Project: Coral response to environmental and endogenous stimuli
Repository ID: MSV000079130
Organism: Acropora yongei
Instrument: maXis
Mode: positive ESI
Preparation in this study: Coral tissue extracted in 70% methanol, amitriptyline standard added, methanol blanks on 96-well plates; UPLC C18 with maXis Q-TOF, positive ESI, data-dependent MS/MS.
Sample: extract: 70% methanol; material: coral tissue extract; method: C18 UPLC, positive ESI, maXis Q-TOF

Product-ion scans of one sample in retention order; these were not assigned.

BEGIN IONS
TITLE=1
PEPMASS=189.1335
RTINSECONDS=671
107.087 11
118.068 14
118.963 5
121.091 13
134.096 100
135.102 15
146.002 22
148.113 17
149.119 78
150.123 14
158.095 10
159.105 12
160.116 11
161.105 15
173.125 14
174.117 15
187.128 32
189.133 15
END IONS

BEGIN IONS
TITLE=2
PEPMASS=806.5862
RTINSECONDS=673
158.965 28
197.980 13
202.962 14
218.920 13
226.956 100
228.962 18
242.920 16
264.926 17
265.967 13
273.023 15
300.013 14
329.902 12
336.926 12
362.921 33
377.337 15
378.918 12
395.152 14
395.904 15
421.898 13
430.915 37
447.918 13
459.895 20
462.982 14
469.942 18
498.896 15
566.888 18
598.864 13
600.882 13
640.841 14
642.822 18
673.557 17
676.867 14
702.859 16
746.835 13
777.724 15
799.841 13
END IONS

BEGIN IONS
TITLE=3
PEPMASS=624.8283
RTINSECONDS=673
148.939 19
158.965 16
164.078 15
197.980 15
199.141 16
200.954 14
208.937 14
216.922 46
217.113 11
218.922 32
226.954 100
243.940 11
265.960 13
268.951 14
269.173 15
281.974 13
284.909 16
298.912 20
311.134 15
325.252 14
330.879 13
336.927 27
352.892 14
353.184 13
366.907 16
373.212 10
385.171 13
390.883 12
425.135 19
430.922 11
434.885 14
472.905 17
474.898 16
505.818 15
554.371 15
621.472 13
END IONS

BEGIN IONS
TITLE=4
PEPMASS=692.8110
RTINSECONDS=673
158.967 46
159.964 13
200.952 19
216.924 61
218.922 23
225.046 15
226.955 100
227.958 13
228.234 12
243.947 14
245.953 17
265.967 20
282.901 13
285.108 12
285.932 12
301.148 14
329.158 13
352.897 28
353.910 12
354.888 12
362.931 17
378.908 15
381.691 15
404.944 15
410.872 15
411.280 13
420.893 13
430.926 13
434.922 18
472.888 13
488.860 13
489.763 13
495.603 12
507.292 14
558.549 16
609.386 12
END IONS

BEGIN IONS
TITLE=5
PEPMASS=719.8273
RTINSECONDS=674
158.961 36
200.954 10
205.194 11
216.933 12
226.955 100
242.922 13
243.940 26
244.961 15
263.128 12
265.961 16
293.141 12
294.947 12
296.994 14
310.917 9
311.007 12
311.946 10
351.234 13
352.918 14
353.087 14
362.928 23
378.907 14
379.922 24
385.264 11
422.875 10
430.914 9
446.905 12
447.890 12
462.900 12
513.126 10
536.855 13
608.870 14
628.846 11
651.545 12
684.931 13
692.792 17
717.636 12
END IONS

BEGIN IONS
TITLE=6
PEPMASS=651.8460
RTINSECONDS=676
158.964 21
163.080 16
200.951 12
226.954 100
228.947 11
242.934 14
242.962 11
243.021 12
243.942 19
253.887 10
265.962 24
270.985 15
289.121 11
294.943 23
308.906 12
311.953 18
315.110 10
315.351 11
330.861 14
336.952 11
353.914 10
354.922 10
378.922 11
379.916 10
393.291 15
401.950 14
406.905 13
434.877 11
460.895 13
465.225 10
495.253 13
524.819 10
565.821 14
618.880 17
649.423 12
649.467 16
END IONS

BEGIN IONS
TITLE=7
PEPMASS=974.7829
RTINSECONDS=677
158.963 32
159.971 16
196.064 17
200.953 12
216.922 13
219.088 15
226.952 100
227.948 16
228.956 16
242.921 15
294.947 29
362.928 26
401.056 19
428.867 13
430.914 70
437.197 16
442.311 13
475.088 15
498.401 13
498.905 40
566.897 40
566.961 14
567.892 29
572.829 19
624.844 13
634.870 49
635.876 12
686.932 13
702.873 13
703.355 19
706.880 14
770.853 21
773.311 20
825.642 13
845.790 15
870.902 14
END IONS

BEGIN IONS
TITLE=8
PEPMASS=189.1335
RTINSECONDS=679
92.055 14
93.071 14
108.905 7
128.064 21
134.097 86
135.099 20
136.082 9
145.085 10
146.087 16
148.113 16
149.119 100
150.124 11
158.098 16
159.091 30
160.113 20
171.098 28
172.111 12
173.074 10
173.104 20
174.125 25
187.125 33
END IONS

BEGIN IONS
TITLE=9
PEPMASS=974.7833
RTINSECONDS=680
99.027 13
160.966 16
200.946 10
216.929 13
226.948 59
254.945 14
362.923 27
363.928 10
393.208 15
398.097 15
430.914 100
430.988 11
431.315 10
431.903 10
432.912 9
462.888 10
497.838 10
498.898 58
499.898 10
515.912 12
566.890 29
567.897 13
568.920 13
570.843 10
571.901 10
573.849 10
634.874 32
636.876 13
684.680 9
702.872 35
703.851 9
760.821 9
770.854 11
896.720 10
907.815 10
909.771 10
END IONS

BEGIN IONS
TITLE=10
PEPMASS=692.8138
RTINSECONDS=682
129.989 13
158.968 24
160.968 16
175.949 12
200.954 26
202.955 11
216.922 29
218.986 13
226.952 100
228.961 13
235.130 15
243.951 15
258.056 13
265.960 22
291.186 11
336.928 27
352.905 22
353.062 13
354.898 24
355.170 13
362.919 23
404.910 11
405.930 14
412.917 17
417.016 11
430.923 13
431.890 12
433.347 12
434.919 12
490.838 12
510.156 15
582.872 12
589.241 11
589.516 12
614.815 15
660.880 13
END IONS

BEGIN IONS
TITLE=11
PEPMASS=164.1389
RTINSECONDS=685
91.053 4
104.054 5
106.065 12
107.070 5
115.073 5
116.055 5
117.071 7
118.063 11
120.081 14
120.108 2
121.089 12
121.115 2
121.836 3
122.037 4
122.081 6
133.073 4
133.094 6
134.097 100
134.131 6
135.105 100
136.107 20
136.141 4
137.851 2
143.059 5
146.105 6
147.091 5
148.112 22
148.157 2
149.119 27
150.122 12
160.116 6
164.143 40
END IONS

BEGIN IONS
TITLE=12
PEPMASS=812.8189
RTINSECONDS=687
150.126 19
151.127 20
158.963 18
197.979 20
200.956 15
226.953 100
227.950 17
326.972 15
336.929 30
362.926 27
381.289 17
382.315 16
401.940 30
404.908 23
412.914 16
430.924 33
431.925 17
446.358 15
470.918 16
472.909 25
498.919 17
513.981 21
519.945 16
521.026 15
537.914 27
540.887 41
541.903 21
542.889 20
546.031 15
557.460 15
608.874 65
694.519 16
719.874 18
722.835 15
760.808 22
811.071 15
END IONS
